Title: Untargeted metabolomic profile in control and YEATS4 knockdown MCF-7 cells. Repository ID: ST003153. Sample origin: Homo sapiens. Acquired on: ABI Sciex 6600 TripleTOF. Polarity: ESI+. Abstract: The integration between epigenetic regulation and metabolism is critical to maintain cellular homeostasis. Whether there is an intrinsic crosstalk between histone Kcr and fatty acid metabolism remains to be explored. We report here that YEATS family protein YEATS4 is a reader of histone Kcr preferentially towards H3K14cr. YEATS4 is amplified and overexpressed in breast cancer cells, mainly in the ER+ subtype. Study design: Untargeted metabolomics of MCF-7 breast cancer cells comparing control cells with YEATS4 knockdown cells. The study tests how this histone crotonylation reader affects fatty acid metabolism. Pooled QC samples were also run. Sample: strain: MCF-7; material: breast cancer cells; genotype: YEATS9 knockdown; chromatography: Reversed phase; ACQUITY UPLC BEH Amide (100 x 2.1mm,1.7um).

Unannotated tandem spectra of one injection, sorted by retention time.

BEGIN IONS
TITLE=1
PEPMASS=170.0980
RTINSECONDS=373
56.0504 20
81.0453 14
83.0618 71
93.0474 17
95.0632 13
96.0689 33
97.0785 13
109.0774 18
110.0748 54
124.0907 100
END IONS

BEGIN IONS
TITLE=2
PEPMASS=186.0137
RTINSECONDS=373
56.0504 17
56.9631 26
67.9815 26
81.0479 26
83.0605 34
86.1003 17
93.0569 17
96.0703 43
121.9956 43
124.0892 100
END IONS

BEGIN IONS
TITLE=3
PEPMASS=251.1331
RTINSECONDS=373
59.0513 30
68.0499 30
70.0692 30
84.0471 100
86.0599 30
98.0613 30
124.0798 40
130.0550 96
152.0746 59
223.9817 40
END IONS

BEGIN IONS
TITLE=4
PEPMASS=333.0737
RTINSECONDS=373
121.9909 3
124.0125 3
140.0053 18
140.9898 3
168.0013 32
168.9845 3
186.0144 100
204.0243 8
297.0499 3
315.0648 3
END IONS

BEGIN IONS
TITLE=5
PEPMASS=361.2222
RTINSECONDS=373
74.0607 75
84.0858 22
129.1047 47
130.0902 22
147.1191 31
168.0067 18
186.0144 100
214.0120 51
230.1590 22
248.1623 22
END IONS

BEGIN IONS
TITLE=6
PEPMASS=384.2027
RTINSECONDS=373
70.0645 93
87.0575 28
110.0719 41
116.0714 41
126.0569 28
127.0926 41
155.0894 100
213.0919 55
269.1418 88
270.1134 41
END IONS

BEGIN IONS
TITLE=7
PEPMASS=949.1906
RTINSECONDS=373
48.0182 4
136.0641 15
348.0819 100
439.1130 54
734.1296 33
786.1989 24
789.3505 8
823.6563 8
888.1299 8
949.1871 80
END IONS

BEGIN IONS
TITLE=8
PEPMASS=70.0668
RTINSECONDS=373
40.9489 43
42.0006 43
42.9540 43
45.9511 50
46.3196 50
47.0291 43
51.0616 43
65.6018 50
68.0511 50
70.0703 100
END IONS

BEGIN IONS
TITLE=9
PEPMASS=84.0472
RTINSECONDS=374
40.0189 2
41.0389 31
42.0343 10
43.0185 2
44.0161 5
55.0199 8
56.0504 100
84.0471 33
END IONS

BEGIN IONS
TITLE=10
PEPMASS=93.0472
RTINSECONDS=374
40.0198 29
42.0343 33
51.9532 33
55.0199 67
56.0525 67
66.0351 100
78.9263 33
84.0445 67
85.1121 33
93.0488 67
END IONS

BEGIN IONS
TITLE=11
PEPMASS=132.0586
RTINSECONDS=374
41.0398 9
43.0315 7
44.0497 35
56.0514 21
57.0565 7
58.0673 7
62.9296 7
68.0511 54
84.0458 100
86.0599 32
END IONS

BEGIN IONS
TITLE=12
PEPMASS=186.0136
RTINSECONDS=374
56.9642 78
58.0684 16
59.0611 31
67.9815 47
69.0086 16
70.0692 16
72.0821 16
96.0124 63
122.0002 100
140.0086 47
END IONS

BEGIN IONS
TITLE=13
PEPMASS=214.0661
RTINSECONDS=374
40.9597 25
57.0395 25
70.0668 100
71.0691 50
82.0708 25
84.0639 25
92.0483 25
93.0474 25
95.0646 50
109.0627 25
END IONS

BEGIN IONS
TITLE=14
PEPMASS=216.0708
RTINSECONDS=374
40.9624 5
44.0506 100
62.0630 2
98.9876 5
END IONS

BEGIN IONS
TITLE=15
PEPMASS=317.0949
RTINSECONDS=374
44.0506 22
86.0586 22
124.0281 22
129.1063 22
143.1254 22
189.0571 100
235.0674 71
253.0859 37
254.0616 30
281.0712 50
END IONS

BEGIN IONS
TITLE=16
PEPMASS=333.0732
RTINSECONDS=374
56.9653 2
121.9956 4
124.0125 3
140.0053 18
168.0013 26
186.0144 100
204.0243 5
251.0376 4
269.0542 3
315.0598 3
END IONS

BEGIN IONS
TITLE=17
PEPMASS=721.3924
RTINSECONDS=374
80.1156 1
121.9987 1
140.0086 2
168.0013 2
186.0144 8
571.3269 1
703.3864 1
704.3707 1
719.1506 1
721.3986 100
END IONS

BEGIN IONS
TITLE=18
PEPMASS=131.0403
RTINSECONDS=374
40.0323 7
41.0380 11
42.0452 21
43.0195 7
56.0493 18
57.0533 21
58.0256 4
71.0146 7
84.0445 18
85.0486 100
END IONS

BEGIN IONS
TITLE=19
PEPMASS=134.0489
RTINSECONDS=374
40.0501 43
43.0176 43
44.0133 43
44.9355 43
59.9903 100
60.8906 50
64.9297 100
75.0350 50
85.0499 100
86.0508 50
END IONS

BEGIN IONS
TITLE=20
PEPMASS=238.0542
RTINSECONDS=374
57.0778 14
59.0503 14
81.0453 14
108.0188 14
109.0157 14
115.0396 29
125.0758 29
126.0617 29
176.9913 29
195.0105 100
END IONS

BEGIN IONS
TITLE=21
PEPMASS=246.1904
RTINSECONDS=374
56.0493 3
70.0680 4
72.0833 3
84.0832 100
86.0625 6
121.9925 4
124.0140 3
129.1047 3
140.0086 6
168.0031 4
END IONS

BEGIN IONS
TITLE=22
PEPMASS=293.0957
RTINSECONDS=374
58.0652 9
70.0680 9
72.0797 9
84.0858 60
98.1031 9
110.0733 46
117.0896 9
130.0534 46
147.0782 28
293.0932 100
END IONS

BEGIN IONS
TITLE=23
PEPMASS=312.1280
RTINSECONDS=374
73.0290 22
98.0210 22
110.0719 33
130.0550 22
144.0685 22
152.0417 22
157.0839 22
183.0838 55
267.1006 100
294.1167 33
END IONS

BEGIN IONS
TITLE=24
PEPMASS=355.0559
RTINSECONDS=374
70.0680 10
86.0990 5
126.0585 5
131.0522 7
141.1066 7
155.0596 5
184.0797 7
207.9980 100
226.0096 7
258.1526 5
END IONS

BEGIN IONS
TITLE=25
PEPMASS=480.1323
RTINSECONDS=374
41.0569 2
43.9490 2
71.0739 2
186.0144 18
199.1160 5
207.9920 7
297.0547 7
315.0673 44
316.0309 5
333.0789 100
END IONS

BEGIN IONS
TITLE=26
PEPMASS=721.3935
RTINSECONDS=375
104.1110 1
186.0163 1
315.0723 1
333.0763 2
422.2272 1
599.3110 1
719.1807 1
721.3948 100
END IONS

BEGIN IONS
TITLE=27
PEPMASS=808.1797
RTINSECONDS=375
121.9537 2
250.1010 10
260.0370 5
461.1037 64
557.1196 5
559.0851 5
655.1261 7
673.1148 12
721.3948 100
808.1812 49
END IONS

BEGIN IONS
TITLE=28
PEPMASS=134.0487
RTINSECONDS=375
42.0534 43
43.0195 100
44.0525 50
44.9063 43
49.9718 43
51.9218 50
52.9690 43
53.9947 43
64.9263 100
87.9765 50
END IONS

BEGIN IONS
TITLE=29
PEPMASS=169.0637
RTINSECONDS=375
43.0204 7
57.0756 7
77.0411 14
79.0549 22
96.0496 36
98.0516 14
106.0689 14
124.0422 14
134.0633 100
152.0780 22
END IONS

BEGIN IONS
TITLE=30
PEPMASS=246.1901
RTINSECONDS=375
67.0566 2
70.0668 2
72.0821 2
84.0832 100
86.0638 2
121.9940 2
129.1079 3
130.0902 3
140.0069 2
229.1665 2
END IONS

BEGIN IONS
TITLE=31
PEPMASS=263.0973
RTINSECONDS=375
56.0525 7
60.0447 100
74.0256 18
84.0832 18
85.0317 11
88.0398 39
102.0564 18
112.0416 14
116.0350 11
134.0487 18
END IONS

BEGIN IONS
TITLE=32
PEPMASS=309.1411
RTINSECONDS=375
58.0673 29
76.0231 31
77.0276 17
84.0484 59
85.0278 19
126.0601 23
130.0518 100
147.0833 17
170.0715 17
208.0649 21
END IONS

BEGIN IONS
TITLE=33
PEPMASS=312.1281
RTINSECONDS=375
59.0492 31
98.0251 31
130.0566 100
152.0365 31
183.0800 62
219.0891 31
237.1015 31
267.1030 83
294.1118 31
295.0960 31
END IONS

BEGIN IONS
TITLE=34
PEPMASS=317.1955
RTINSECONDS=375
84.0819 78
86.0638 35
114.0574 54
129.1047 100
130.0886 47
147.1174 48
189.0572 40
204.1407 88
235.0674 39
300.1779 35
END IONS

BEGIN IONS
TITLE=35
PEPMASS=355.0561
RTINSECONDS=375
70.0668 9
80.9606 4
126.0601 9
131.0489 9
135.9723 9
189.9858 9
207.9980 100
226.0075 13
258.1571 17
320.0259 9
END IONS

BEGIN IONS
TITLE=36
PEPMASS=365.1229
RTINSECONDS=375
76.0231 14
116.0199 4
130.0502 5
133.0482 20
162.0259 10
170.0348 5
179.0577 13
203.0639 6
347.1125 6
365.1214 100
END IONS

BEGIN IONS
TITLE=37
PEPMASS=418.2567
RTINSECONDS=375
115.0938 4
175.1192 6
227.1244 40
244.1471 12
298.1967 5
314.1973 5
326.1872 5
343.2299 5
365.1321 6
418.2629 100
END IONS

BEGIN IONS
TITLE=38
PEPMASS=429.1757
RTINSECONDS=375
123.0550 7
143.0363 6
209.0635 4
225.0999 9
227.1244 6
243.1074 10
309.1286 18
358.1354 11
418.2543 15
429.1776 100
END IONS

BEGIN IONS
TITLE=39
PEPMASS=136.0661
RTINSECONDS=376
41.0622 5
43.0397 5
55.0313 6
65.0135 6
67.0277 11
91.0599 11
92.0267 11
94.0396 11
109.0494 6
119.0395 100
END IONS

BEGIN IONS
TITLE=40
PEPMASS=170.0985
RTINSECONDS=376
56.0503 11
68.0510 9
81.0465 13
83.0617 64
95.0618 9
96.0716 50
97.0770 17
109.0773 16
124.0922 100
125.0726 6
END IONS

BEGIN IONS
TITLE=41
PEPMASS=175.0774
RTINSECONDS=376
56.0503 19
60.0578 11
68.0499 9
70.0656 100
83.0617 24
84.0470 38
96.0716 4
97.0812 4
124.0875 13
130.0981 5
END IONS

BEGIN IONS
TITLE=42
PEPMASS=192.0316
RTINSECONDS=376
42.0333 40
56.0482 20
58.9962 100
60.0534 40
62.9819 40
70.0644 60
72.0821 40
84.0483 80
100.0235 40
105.0048 40
END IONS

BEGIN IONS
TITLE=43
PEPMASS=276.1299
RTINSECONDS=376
44.0505 15
70.0656 31
84.0470 56
85.0355 23
86.0624 15
128.0751 23
130.0532 31
142.0513 23
147.0832 23
156.0709 100
END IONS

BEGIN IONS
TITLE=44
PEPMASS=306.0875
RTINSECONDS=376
76.0415 27
85.0446 27
92.0199 27
112.0445 27
113.0404 27
130.0532 100
131.0553 66
156.0709 36
177.0361 78
186.0258 36
END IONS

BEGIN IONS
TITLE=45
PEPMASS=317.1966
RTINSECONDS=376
44.0496 15
84.0844 64
86.0624 23
114.0602 34
129.1078 100
130.0901 44
147.0832 41
186.1369 25
204.1426 58
235.0650 18
END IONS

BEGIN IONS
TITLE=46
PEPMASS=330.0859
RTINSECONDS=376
152.0329 21
201.0341 71
237.0428 14
255.0502 33
256.0342 15
273.0591 17
285.0622 100
312.0683 29
313.0497 32
330.0819 90
END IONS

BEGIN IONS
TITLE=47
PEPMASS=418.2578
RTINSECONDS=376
60.0469 5
72.0797 5
175.1097 7
227.1200 49
244.1535 9
315.2292 5
326.1971 7
330.0793 5
343.2218 7
418.2568 100
END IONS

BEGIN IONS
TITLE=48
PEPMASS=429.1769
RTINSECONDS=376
123.0580 10
209.0572 6
225.0871 6
243.1050 8
309.1234 25
340.1201 8
358.1351 18
412.1544 10
418.2654 15
429.1772 100
END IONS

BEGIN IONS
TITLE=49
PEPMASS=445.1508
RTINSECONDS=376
73.0794 25
104.1110 50
129.1046 25
203.1498 50
226.0876 50
291.1713 50
309.1234 50
358.1192 75
428.1151 50
429.1685 100
END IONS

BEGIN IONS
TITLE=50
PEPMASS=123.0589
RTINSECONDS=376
41.0271 10
42.0342 36
51.0274 5
53.0406 14
78.0373 57
79.0486 10
80.0526 100
80.9858 10
108.0727 10
123.0595 14
END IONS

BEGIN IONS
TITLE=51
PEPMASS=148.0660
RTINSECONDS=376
41.0397 10
56.0514 24
84.0470 100
85.0317 1
102.0577 1
END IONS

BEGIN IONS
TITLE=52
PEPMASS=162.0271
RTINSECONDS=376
43.0176 5
56.0514 21
57.0342 3
58.0662 1
59.0740 1
60.0817 11
84.0470 100
85.0304 11
102.0946 6
103.0425 7
END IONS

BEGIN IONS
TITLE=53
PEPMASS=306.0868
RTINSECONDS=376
76.0402 25
84.0483 20
85.0407 30
112.0415 25
113.0359 25
130.0532 81
131.0488 39
177.0379 100
186.0315 33
243.0502 36
END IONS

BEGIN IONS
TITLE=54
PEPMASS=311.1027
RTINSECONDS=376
60.9915 17
76.0255 17
77.0263 17
78.0186 100
79.0249 21
84.0470 26
110.0718 27
118.0159 39
131.0569 22
165.0288 46
END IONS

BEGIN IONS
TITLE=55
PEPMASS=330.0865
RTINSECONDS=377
152.0363 30
201.0341 80
237.0385 31
255.0479 23
256.0320 23
278.0843 19
285.0645 100
312.0707 47
313.0596 65
330.0844 86
END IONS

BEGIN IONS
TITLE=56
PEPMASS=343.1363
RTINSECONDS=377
70.0667 29
85.0291 48
91.0398 29
97.0299 29
152.0329 38
201.0361 53
285.0598 100
312.0707 38
313.0671 48
330.0742 48
END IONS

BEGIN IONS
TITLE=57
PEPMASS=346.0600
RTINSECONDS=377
70.0656 30
98.9889 100
124.0061 30
173.0145 45
181.0338 30
193.0332 45
199.9754 60
216.9971 75
227.0268 60
271.0170 45
END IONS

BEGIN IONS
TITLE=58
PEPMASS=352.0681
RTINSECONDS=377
120.0059 28
143.1236 28
189.0338 38
205.9901 38
223.0192 100
227.0543 28
289.0529 28
301.0524 47
334.0462 47
335.0410 38
END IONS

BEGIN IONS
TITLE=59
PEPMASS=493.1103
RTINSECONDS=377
91.0411 2
98.9385 2
217.0074 2
235.1124 2
271.0147 3
302.0652 3
312.0658 2
328.0450 4
346.0525 100
364.0530 4
END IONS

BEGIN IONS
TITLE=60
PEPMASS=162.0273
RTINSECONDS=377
43.0185 47
56.0493 4
57.0374 7
58.0673 18
59.0773 14
60.0828 100
78.9912 7
85.0304 67
102.0961 39
103.0454 61
END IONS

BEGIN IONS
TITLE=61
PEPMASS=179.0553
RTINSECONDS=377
43.0425 7
57.9870 22
58.9963 100
60.0807 15
68.0325 7
69.0471 15
70.0680 7
76.0219 96
85.0343 7
116.0168 22
END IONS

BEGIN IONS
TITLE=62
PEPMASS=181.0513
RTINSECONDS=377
54.9875 9
71.9521 6
96.9968 2
98.9778 100
116.9892 2
END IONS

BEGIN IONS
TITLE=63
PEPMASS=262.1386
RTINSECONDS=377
60.0818 10
85.0291 100
86.0964 8
98.9764 12
101.0240 8
103.0397 8
142.0413 6
144.1022 6
166.9573 6
184.9712 12
END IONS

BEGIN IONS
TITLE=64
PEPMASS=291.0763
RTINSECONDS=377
58.0652 100
84.0522 27
85.0304 27
116.0199 82
130.0533 36
142.0329 46
144.0162 36
162.0277 36
188.0420 27
245.0724 27
END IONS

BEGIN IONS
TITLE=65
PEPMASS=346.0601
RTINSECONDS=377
70.0703 43
98.9875 100
173.0128 58
181.0340 43
183.0172 43
199.9696 58
209.0147 43
216.9993 72
227.0269 43
328.0426 58
END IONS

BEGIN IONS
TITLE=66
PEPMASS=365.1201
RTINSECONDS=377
58.9973 2
76.0268 3
84.0509 2
133.0482 3
162.0277 3
179.0558 3
203.0658 2
305.0992 3
347.1124 3
365.1186 100
END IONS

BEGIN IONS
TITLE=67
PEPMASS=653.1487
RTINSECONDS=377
162.0384 2
179.0520 8
233.0677 4
302.0580 3
308.1039 54
346.0527 100
524.1038 9
578.1324 3
635.1334 15
653.1526 78
END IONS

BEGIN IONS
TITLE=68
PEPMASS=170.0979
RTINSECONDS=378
56.0514 9
68.0499 8
81.0491 11
83.0643 53
95.0632 6
96.0716 37
97.0798 19
109.0774 20
124.0923 100
125.0742 7
END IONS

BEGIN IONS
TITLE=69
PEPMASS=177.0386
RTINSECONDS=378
56.0504 4
69.0529 4
70.0680 81
71.0703 100
83.0631 7
85.0395 5
96.0716 8
113.0719 7
114.0753 29
124.0923 11
END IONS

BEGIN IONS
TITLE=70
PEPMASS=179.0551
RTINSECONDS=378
42.0333 16
43.0407 8
58.9952 100
69.0447 16
70.0656 24
71.0703 41
76.0207 86
85.0408 16
86.9933 16
95.0632 24
END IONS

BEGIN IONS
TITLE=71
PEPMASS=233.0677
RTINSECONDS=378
56.0504 12
58.9973 15
70.0691 9
76.0243 26
83.0631 15
84.0471 100
86.0625 32
104.0709 12
142.0514 15
170.0879 30
END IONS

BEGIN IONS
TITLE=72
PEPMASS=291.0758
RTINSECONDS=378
58.0662 52
59.0719 21
84.0509 31
86.9907 31
116.0214 100
130.0533 52
142.0379 55
162.0223 42
188.0594 31
245.0724 42
END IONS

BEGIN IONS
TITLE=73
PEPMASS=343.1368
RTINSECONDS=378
58.9984 6
76.0243 100
84.0471 31
116.0199 19
130.0549 15
142.0379 10
144.0162 11
162.0259 34
179.0558 6
233.0677 3
END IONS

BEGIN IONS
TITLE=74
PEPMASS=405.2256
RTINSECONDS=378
70.0668 40
158.0983 19
175.1266 41
179.0539 21
213.0960 11
233.0698 12
245.1340 11
259.1470 26
352.1736 11
405.2308 100
END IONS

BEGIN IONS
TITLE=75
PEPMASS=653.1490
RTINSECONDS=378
179.0520 11
233.0655 4
290.0934 3
302.0703 2
308.0990 49
346.0580 100
524.1006 9
601.1666 4
635.1475 17
653.1526 95
END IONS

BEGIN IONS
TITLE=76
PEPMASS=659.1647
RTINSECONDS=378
174.0199 1
223.0193 2
268.1766 1
330.0923 6
334.0747 1
346.0501 8
350.9773 1
352.0681 100
468.3748 1
653.1490 8
END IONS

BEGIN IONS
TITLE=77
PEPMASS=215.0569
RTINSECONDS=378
58.0705 100
70.0656 50
72.0475 50
72.9221 50
95.0659 100
98.0710 50
110.0025 50
111.0856 50
126.0284 50
137.1316 50
END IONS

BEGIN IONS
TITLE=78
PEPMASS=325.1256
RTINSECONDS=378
70.0291 33
76.0231 33
84.0432 33
85.0291 33
91.0398 33
94.0151 33
130.0533 67
131.0504 67
177.0454 67
179.0388 100
END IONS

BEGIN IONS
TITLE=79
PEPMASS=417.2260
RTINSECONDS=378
46.0664 13
70.0656 7
88.0397 4
100.0446 4
116.0728 7
158.0965 7
203.1619 39
255.1265 5
273.1335 8
417.2227 100
END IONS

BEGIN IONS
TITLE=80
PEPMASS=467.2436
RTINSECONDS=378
110.0762 39
116.0758 19
138.0762 13
148.0649 13
203.1559 19
209.1426 91
237.1445 100
334.1619 31
352.1734 41
417.2314 68
END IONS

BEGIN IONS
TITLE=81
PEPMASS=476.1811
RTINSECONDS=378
61.0332 4
74.0256 4
85.0343 4
88.0411 18
91.0438 10
116.0395 11
134.0502 100
145.0535 24
163.0668 50
342.9823 6
END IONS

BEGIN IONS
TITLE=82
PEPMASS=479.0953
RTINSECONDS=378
99.0560 2
127.0402 2
134.0502 3
145.0484 2
163.0632 2
302.0627 6
307.1400 3
312.0633 3
328.0348 6
346.0499 100
END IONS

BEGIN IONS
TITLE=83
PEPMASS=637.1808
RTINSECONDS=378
329.0614 1
330.0896 100
346.0578 2
619.1760 2
637.1747 7
END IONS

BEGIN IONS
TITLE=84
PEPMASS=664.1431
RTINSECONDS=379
136.0639 25
201.0341 7
232.0966 7
330.0845 100
410.0429 7
428.0541 63
444.1007 7
524.0809 27
542.0989 18
637.1711 11
END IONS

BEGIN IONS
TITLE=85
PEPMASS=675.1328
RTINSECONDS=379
308.1111 5
330.0819 5
368.0405 97
386.0363 5
428.0541 5
524.0713 5
542.1054 5
546.0786 5
657.1163 11
675.1357 100
END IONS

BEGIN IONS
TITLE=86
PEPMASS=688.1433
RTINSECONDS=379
250.1053 46
341.0642 21
346.0499 12
368.0432 15
439.0567 12
518.0467 17
536.0656 15
671.1176 62
675.1393 12
688.1428 100
END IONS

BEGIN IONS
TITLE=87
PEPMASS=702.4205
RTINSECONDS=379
88.0397 5
88.9480 5
99.9209 5
123.9732 5
127.0449 5
130.0565 5
671.1431 10
688.1613 14
700.2546 10
702.4208 100
END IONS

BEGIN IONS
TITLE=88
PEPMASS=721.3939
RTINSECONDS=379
84.0444 2
114.0588 2
141.1165 4
188.0631 2
244.0591 2
257.9650 2
275.1019 2
702.4245 10
719.1311 4
721.3942 100
END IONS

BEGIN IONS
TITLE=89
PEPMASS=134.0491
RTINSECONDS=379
43.0204 50
46.0321 18
70.0315 33
74.0268 100
88.0424 13
END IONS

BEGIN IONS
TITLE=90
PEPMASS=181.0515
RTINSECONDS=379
54.9854 12
70.0315 5
71.9533 3
74.0243 20
88.0437 3
96.9995 2
98.9777 100
END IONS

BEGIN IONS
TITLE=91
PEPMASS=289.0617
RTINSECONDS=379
98.9777 56
110.0747 16
112.0266 33
116.0153 25
139.0357 16
140.0234 25
156.0200 33
158.0346 41
186.0277 100
243.0546 25
END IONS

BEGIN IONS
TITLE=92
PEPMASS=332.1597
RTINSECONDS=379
86.0976 9
100.0235 9
104.1110 100
123.0595 13
125.0003 9
152.0398 9
184.0796 12
201.0321 9
203.0397 13
287.0660 24
END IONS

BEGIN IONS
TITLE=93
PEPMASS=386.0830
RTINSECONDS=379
58.9952 50
76.0255 75
84.0457 50
88.0252 75
104.1095 50
123.0533 50
136.0639 75
154.0200 75
233.0654 100
257.0336 75
END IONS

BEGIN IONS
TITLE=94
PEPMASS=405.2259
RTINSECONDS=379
70.0667 18
74.0642 11
158.0947 24
175.1227 21
213.0938 10
259.1514 18
352.1708 9
361.1949 8
387.2162 12
405.2249 100
END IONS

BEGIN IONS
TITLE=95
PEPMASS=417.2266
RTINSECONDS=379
46.0664 15
70.0667 12
115.0907 10
116.0743 8
158.0965 8
203.1559 32
215.0740 6
273.1358 10
405.2165 9
417.2227 100
END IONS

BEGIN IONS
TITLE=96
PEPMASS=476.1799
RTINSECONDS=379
61.0299 5
74.0268 5
85.0304 5
88.0437 13
91.0424 5
116.0349 19
134.0469 100
145.0535 16
163.0650 38
417.2285 11
END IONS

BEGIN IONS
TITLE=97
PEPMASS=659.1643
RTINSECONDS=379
223.0297 2
227.0480 2
330.0845 8
334.0437 2
335.0488 3
351.0034 2
352.0706 100
355.0911 2
484.1259 2
659.1605 9
END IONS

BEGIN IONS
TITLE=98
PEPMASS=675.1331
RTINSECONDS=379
330.0845 6
352.0732 11
367.0840 6
368.0352 100
386.0473 4
528.0715 4
546.0950 6
623.1234 6
657.1199 13
675.1393 76
END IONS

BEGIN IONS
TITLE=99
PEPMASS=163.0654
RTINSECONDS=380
43.0213 50
45.0363 50
47.0146 50
47.9374 50
59.0718 50
60.0828 50
61.0859 50
86.0416 50
89.0408 50
93.0487 100
END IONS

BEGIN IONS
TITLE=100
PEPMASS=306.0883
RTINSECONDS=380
74.0086 15
76.0414 15
84.0470 29
85.0407 28
92.0186 34
130.0532 100
131.0488 83
177.0379 89
181.0660 15
186.0277 43
END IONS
